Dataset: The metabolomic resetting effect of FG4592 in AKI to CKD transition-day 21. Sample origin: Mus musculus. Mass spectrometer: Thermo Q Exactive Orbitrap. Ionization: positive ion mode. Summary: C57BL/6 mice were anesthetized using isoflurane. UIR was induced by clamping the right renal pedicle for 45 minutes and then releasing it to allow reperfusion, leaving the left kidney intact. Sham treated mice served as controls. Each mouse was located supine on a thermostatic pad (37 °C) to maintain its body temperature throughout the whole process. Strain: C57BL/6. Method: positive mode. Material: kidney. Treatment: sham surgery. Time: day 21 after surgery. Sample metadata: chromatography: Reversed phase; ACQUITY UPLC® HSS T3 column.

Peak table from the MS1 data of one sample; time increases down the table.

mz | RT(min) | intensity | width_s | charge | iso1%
648.4 | 13.64 | 4.4e5 | 8 | - | -
221.2 | 13.64 | 3.9e5 | 33 | - | -
638.4 | 13.64 | 3.6e5 | 11 | - | -
663.4 | 13.64 | 3.3e5 | 24 | - | -
219.2 | 13.64 | 2.8e5 | 29 | - | -
376.3 | 13.66 | 2.5e6 | 9 | - | -
132.1 | 13.66 | 2.4e6 | 11 | 1 | 9
194.1 | 13.66 | 1.9e6 | 6 | - | -
166.1 | 13.66 | 1.6e6 | 10 | - | -
376.8 | 13.66 | 1.2e6 | 6 | - | -
84.1 | 13.66 | 1.1e6 | 59 | - | -
141.1 | 13.66 | 4.6e5 | 9 | - | -
237.1 | 13.66 | 4.5e5 | 20 | - | -
449.2 | 13.66 | 4.2e5 | 15 | - | -
429.4 | 13.66 | 3.8e5 | 36 | - | -
299.2 | 13.66 | 3.4e5 | 30 | - | -
373.3 | 13.66 | 2.7e5 | 6 | - | -
109.1 | 13.66 | 2.5e5 | 25 | - | -
622.4 | 13.69 | 1.6e6 | 9 | 1 | 38
342.4 | 13.69 | 1.5e6 | 5 | 1 | 32
137.0 | 13.69 | 1.4e6 | 9 | 1 | 11
608.4 | 13.69 | 7.3e5 | 11 | 1 | 34
654.6 | 13.69 | 5.5e5 | 32 | - | -
92.7 | 13.69 | 4.5e5 | 12 | - | -
784.6 | 13.69 | 3.1e5 | 9 | - | -
137.1 | 13.69 | 2.5e5 | 21 | - | -
191.1 | 13.71 | 1.7e6 | 6 | - | -
814.7 | 13.71 | 1.6e6 | 36 | - | -
341.3 | 13.71 | 9.1e5 | 14 | - | -
128.1 | 13.71 | 8.0e5 | 32 | - | -
141.1 | 13.71 | 6.1e5 | 15 | - | -
573.5 | 13.71 | 5.6e5 | 36 | 1 | 47
274.3 | 13.71 | 4.7e5 | 23 | - | -
671.5 | 13.71 | 4.5e5 | 44 | 1 | 38
198.2 | 13.71 | 3.0e5 | 24 | - | -
281.2 | 13.71 | 2.9e5 | 24 | - | -
594.4 | 13.74 | 3.7e6 | 11 | 1 | 32
426.4 | 13.74 | 3.0e6 | 6 | - | -
601.4 | 13.74 | 1.3e6 | 11 | - | -
468.3 | 13.74 | 8.4e5 | 6 | - | -
88.1 | 13.74 | 7.5e5 | 11 | - | -
84.3 | 13.74 | 6.7e5 | 42 | - | -
132.1 | 13.74 | 6.3e5 | 53 | - | -
695.5 | 13.74 | 5.5e5 | 47 | - | -
718.4 | 13.74 | 4.3e5 | 11 | - | -
209.2 | 13.74 | 4.0e5 | 9 | - | -
160.1 | 13.74 | 2.6e5 | 20 | - | -
256.3 | 13.76 | 4.0e6 | 11 | 1 | 16
132.1 | 13.76 | 2.2e6 | 8 | - | -
183.0 | 13.76 | 9.7e5 | 6 | - | -
135.1 | 13.76 | 3.4e5 | 30 | - | -
179.1 | 13.76 | 2.4e5 | 23 | - | -
331.3 | 13.79 | 5.2e6 | 15 | - | -
813.7 | 13.79 | 3.2e6 | 32 | 1 | 23
269.2 | 13.79 | 1.1e6 | 6 | - | -
546.4 | 13.79 | 1.0e6 | 12 | 1 | 29
180.1 | 13.79 | 7.5e5 | 5 | - | -
179.0 | 13.79 | 5.5e5 | 25 | - | -
187.0 | 13.79 | 4.5e5 | 21 | - | -
803.6 | 13.79 | 3.4e5 | 18 | - | -
206.1 | 13.79 | 3.0e5 | 27 | - | -
228.2 | 13.79 | 3.0e5 | 23 | - | -
712.5 | 13.79 | 2.4e5 | 17 | - | -
263.2 | 13.82 | 3.6e6 | 6 | - | -
224.0 | 13.82 | 3.0e6 | 23 | - | -
488.5 | 13.82 | 2.9e6 | 12 | - | -
166.1 | 13.82 | 1.5e6 | 18 | - | -
137.0 | 13.82 | 1.5e6 | 9 | - | -
185.0 | 13.82 | 1.4e6 | 21 | - | -
147.0 | 13.82 | 1.3e6 | 26 | - | -
183.0 | 13.82 | 1.0e6 | 20 | - | -
114.1 | 13.82 | 8.8e5 | 11 | - | -
219.2 | 13.82 | 7.0e5 | 6 | - | -
132.0 | 13.82 | 6.9e5 | 8 | - | -
226.0 | 13.82 | 6.4e5 | 15 | - | -
130.1 | 13.82 | 5.7e5 | 14 | - | -
338.3 | 13.82 | 4.7e5 | 25 | - | -
174.1 | 13.82 | 4.2e5 | 11 | - | -
128.1 | 13.82 | 3.2e5 | 29 | - | -
392.3 | 13.82 | 3.1e5 | 11 | - | -
734.6 | 13.82 | 2.9e5 | 17 | - | -
187.1 | 13.82 | 2.5e5 | 23 | - | -
182.0 | 13.82 | 2.3e5 | 11 | - | -
129.1 | 13.84 | 4.5e6 | 8 | 1 | 6
606.4 | 13.84 | 1.3e6 | 12 | 1 | 35
140.1 | 13.84 | 9.6e5 | 27 | - | -
105.0 | 13.84 | 9.1e5 | 69 | - | -
490.5 | 13.84 | 8.8e5 | 8 | - | -
90.5 | 13.84 | 8.4e5 | 14 | - | -
494.3 | 13.84 | 5.8e5 | 6 | - | -
146.1 | 13.84 | 4.5e5 | 18 | - | -
133.5 | 13.84 | 4.0e5 | 21 | - | -
597.5 | 13.84 | 3.0e5 | 38 | - | -
143.1 | 13.84 | 2.8e5 | 18 | - | -
237.2 | 13.84 | 2.7e5 | 21 | - | -
457.3 | 13.84 | 2.5e5 | 18 | - | -
117.1 | 13.84 | 2.5e5 | 20 | - | -
446.4 | 13.86 | 4.5e6 | 5 | 1 | 29
460.3 | 13.86 | 4.1e6 | 6 | 1 | 24
414.4 | 13.86 | 3.6e6 | 6 | - | -
437.2 | 13.86 | 1.6e6 | 6 | - | -
432.2 | 13.86 | 1.4e6 | 9 | - | -
119.1 | 13.86 | 6.8e5 | 14 | - | -
354.3 | 13.86 | 6.0e5 | 9 | - | -
193.2 | 13.86 | 5.7e5 | 17 | - | -
518.3 | 13.86 | 5.6e5 | 20 | - | -
311.3 | 13.86 | 4.9e5 | 11 | - | -
801.7 | 13.86 | 4.6e5 | 35 | - | -
798.6 | 13.86 | 3.1e5 | 23 | - | -
538.4 | 13.86 | 2.9e5 | 25 | - | -
526.5 | 13.86 | 2.9e5 | 17 | - | -
583.4 | 13.86 | 2.7e5 | 23 | - | -
490.5 | 13.86 | 2.3e5 | 11 | - | -
811.4 | 13.89 | 5.2e6 | 11 | 1 | 48
731.4 | 13.89 | 4.6e6 | 11 | 1 | 53
666.3 | 13.89 | 4.3e6 | 11 | 1 | 25
435.3 | 13.89 | 3.6e6 | 11 | 1 | 34
585.4 | 13.89 | 2.2e6 | 9 | 1 | 36
775.4 | 13.89 | 2.2e6 | 11 | 1 | 43
137.0 | 13.89 | 1.3e6 | 6 | - | -
104.1 | 13.89 | 1.2e6 | 42 | - | -
973.4 | 13.89 | 1.2e6 | 11 | 1 | 58
368.4 | 13.89 | 1.1e6 | 6 | 1 | 27
447.4 | 13.89 | 8.1e5 | 11 | - | -
575.5 | 13.89 | 7.3e5 | 68 | - | -
754.5 | 13.89 | 4.8e5 | 32 | 1 | 37
662.4 | 13.89 | 4.3e5 | 11 | - | -
185.1 | 13.89 | 3.2e5 | 11 | - | -
146.1 | 13.89 | 3.1e5 | 22 | - | -
314.3 | 13.89 | 2.9e5 | 9 | - | -
526.5 | 13.89 | 2.7e5 | 9 | - | -
374.4 | 13.89 | 2.6e5 | 15 | - | -
747.6 | 13.89 | 2.5e5 | 18 | - | -
319.2 | 13.89 | 2.4e5 | 11 | - | -
446.4 | 13.92 | 2.9e6 | 8 | 1 | 44
132.1 | 13.92 | 2.6e6 | 9 | - | -
102.1 | 13.92 | 2.2e6 | 15 | - | -
156.0 | 13.92 | 2.2e6 | 25 | - | -
330.3 | 13.92 | 2.2e6 | 6 | - | -
144.1 | 13.92 | 1.1e6 | 80 | - | -
178.1 | 13.92 | 8.1e5 | 6 | - | -
198.2 | 13.92 | 7.8e5 | 9 | - | -
534.5 | 13.92 | 7.5e5 | 8 | - | -
130.1 | 13.92 | 6.7e5 | 21 | - | -
385.3 | 13.92 | 6.4e5 | 8 | - | -
391.3 | 13.92 | 5.3e5 | 11 | 1 | 39
409.4 | 13.92 | 2.8e5 | 9 | - | -
167.1 | 13.94 | 3.1e6 | 5 | - | -
297.2 | 13.94 | 1.9e6 | 23 | 1 | 21
104.1 | 13.94 | 1.8e6 | 31 | - | -
536.2 | 13.94 | 9.7e5 | 23 | - | -
114.1 | 13.94 | 9.3e5 | 9 | - | -
596.4 | 13.94 | 5.5e5 | 12 | 1 | 39
431.4 | 13.94 | 5.5e5 | 11 | - | -
141.0 | 13.94 | 5.4e5 | 8 | - | -
352.3 | 13.94 | 5.0e5 | 6 | - | -
269.2 | 13.94 | 2.9e5 | 6 | - | -
273.1 | 13.94 | 2.8e5 | 20 | - | -
890.7 | 13.94 | 2.7e5 | 14 | - | -
623.4 | 13.94 | 2.5e5 | 6 | - | -
339.3 | 13.94 | 2.4e5 | 24 | - | -
813.7 | 13.97 | 4.5e6 | 11 | 1 | 56
784.6 | 13.97 | 3.8e6 | 23 | 1 | 49
170.1 | 13.97 | 3.8e6 | 5 | - | -
478.3 | 13.97 | 3.8e6 | 6 | - | -
778.5 | 13.97 | 3.4e6 | 29 | 1 | 47
145.0 | 13.97 | 2.9e6 | 27 | - | -
816.7 | 13.97 | 2.8e6 | 42 | - | -
885.6 | 13.97 | 2.6e6 | 11 | 1 | 59
780.6 | 13.97 | 2.4e6 | 26 | 1 | 54
313.3 | 13.97 | 1.9e6 | 8 | - | -
787.7 | 13.97 | 1.7e6 | 26 | 1 | 48
361.3 | 13.97 | 1.7e6 | 6 | - | -
299.3 | 13.97 | 1.4e6 | 6 | - | -
782.6 | 13.97 | 1.2e6 | 29 | 1 | 47
788.6 | 13.97 | 1.0e6 | 30 | 1 | 28
281.2 | 13.97 | 7.4e5 | 8 | - | -
695.5 | 13.97 | 7.2e5 | 9 | - | -
789.6 | 13.97 | 6.2e5 | 29 | - | -
756.6 | 13.97 | 5.6e5 | 33 | 1 | 47
619.5 | 13.97 | 5.6e5 | 47 | - | -
681.6 | 13.97 | 5.5e5 | 20 | - | -
354.4 | 13.97 | 5.5e5 | 15 | - | -
510.4 | 13.97 | 5.1e5 | 9 | - | -
567.4 | 13.97 | 4.9e5 | 11 | 1 | 59
337.3 | 13.97 | 4.8e5 | 29 | - | -
199.2 | 13.97 | 4.6e5 | 14 | - | -
84.4 | 13.97 | 4.4e5 | 14 | - | -
569.4 | 13.97 | 4.4e5 | 6 | 1 | 48
740.5 | 13.97 | 4.3e5 | 29 | - | -
193.1 | 13.97 | 4.3e5 | 12 | - | -
734.6 | 13.97 | 4.2e5 | 8 | 1 | 45
746.6 | 13.97 | 3.9e5 | 11 | - | -
800.6 | 13.97 | 3.5e5 | 15 | - | -
871.6 | 13.97 | 3.3e5 | 21 | 1 | 68
663.5 | 13.97 | 3.1e5 | 11 | - | -
538.2 | 13.97 | 3.1e5 | 25 | - | -
397.4 | 13.97 | 3.0e5 | 18 | - | -
810.6 | 13.97 | 2.9e5 | 18 | - | -
708.5 | 13.97 | 2.9e5 | 32 | - | -
618.4 | 13.97 | 2.8e5 | 9 | - | -
551.4 | 13.97 | 2.7e5 | 33 | - | -
186.1 | 13.97 | 2.7e5 | 21 | - | -
122.1 | 13.97 | 2.6e5 | 17 | - | -
407.3 | 13.97 | 2.5e5 | 17 | - | -
774.6 | 13.97 | 2.4e5 | 26 | - | -
406.3 | 13.97 | 2.4e5 | 20 | - | -
802.7 | 13.97 | 2.4e5 | 18 | - | -
488.5 | 13.99 | 3.8e6 | 9 | 1 | 42
111.1 | 13.99 | 3.6e6 | 5 | 1 | 8
205.1 | 13.99 | 1.9e6 | 25 | - | -
137.0 | 13.99 | 1.6e6 | 10 | - | -
158.1 | 13.99 | 7.5e5 | 6 | - | -
253.2 | 13.99 | 6.8e5 | 8 | - | -
123.1 | 13.99 | 4.9e5 | 20 | - | -
716.5 | 13.99 | 4.9e5 | 21 | - | -
818.7 | 13.99 | 4.7e5 | 38 | - | -
99.5 | 13.99 | 3.4e5 | 23 | - | -
730.5 | 13.99 | 2.7e5 | 20 | - | -
593.3 | 13.99 | 2.6e5 | 11 | - | -
152.1 | 13.99 | 2.6e5 | 14 | - | -
